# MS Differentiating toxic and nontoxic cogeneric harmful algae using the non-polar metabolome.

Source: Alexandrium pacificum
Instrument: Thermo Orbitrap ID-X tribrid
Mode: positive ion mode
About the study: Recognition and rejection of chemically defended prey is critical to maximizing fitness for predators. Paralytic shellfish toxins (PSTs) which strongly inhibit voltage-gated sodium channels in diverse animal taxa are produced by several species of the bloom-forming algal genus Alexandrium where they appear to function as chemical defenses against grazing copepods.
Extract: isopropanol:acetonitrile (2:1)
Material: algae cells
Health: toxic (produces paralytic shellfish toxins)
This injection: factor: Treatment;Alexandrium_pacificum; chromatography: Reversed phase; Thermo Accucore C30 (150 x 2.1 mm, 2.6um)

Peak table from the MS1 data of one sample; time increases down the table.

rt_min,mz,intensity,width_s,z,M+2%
1.89,342.300,7.9e5,6,-,-
1.90,678.479,3.0e6,4,1,-
1.90,443.298,2.3e6,3,1,-
1.90,394.316,2.0e6,3,1,-
1.90,534.400,1.8e6,3,1,-
1.90,396.241,1.3e6,3,-,-
1.90,422.348,1.3e6,3,-,-
1.90,641.188,1.1e6,3,1,-
1.90,227.201,9.4e5,3,-,-
1.90,377.290,8.6e5,3,-,-
1.91,634.452,3.6e6,4,1,-
1.91,426.358,2.3e6,12,1,-
1.91,381.300,1.8e6,4,1,-
1.91,297.242,1.7e6,4,-,-
1.91,355.284,1.6e6,7,1,-
1.91,482.420,1.5e6,7,-,-
1.91,399.272,1.3e6,3,1,-
1.91,279.232,1.2e6,4,-,-
1.91,825.557,8.6e5,4,1,-
1.91,319.263,8.6e5,6,-,-
1.91,398.326,7.5e5,6,-,-
1.91,469.408,6.8e5,7,-,-
1.93,590.426,3.7e6,4,1,-
1.93,581.399,1.4e6,4,1,-
1.93,598.431,8.1e5,18,-,-
1.93,625.193,8.0e5,4,-,-
1.94,546.400,3.3e6,4,1,-
1.94,607.183,2.5e6,4,1,13
1.94,468.405,2.2e6,7,-,-
1.94,360.362,1.7e6,3,-,-
1.94,685.251,1.2e6,4,1,-
1.95,502.374,2.8e6,4,1,-
1.95,440.373,2.0e6,9,1,-
1.95,570.436,1.3e6,18,-,-
1.95,423.347,1.1e6,5,1,-
1.96,397.331,4.3e6,6,1,-
1.96,428.373,3.1e6,4,1,-
1.96,458.348,1.8e6,4,1,-
1.96,510.452,1.6e6,4,1,-
1.96,530.405,9.9e5,19,1,-
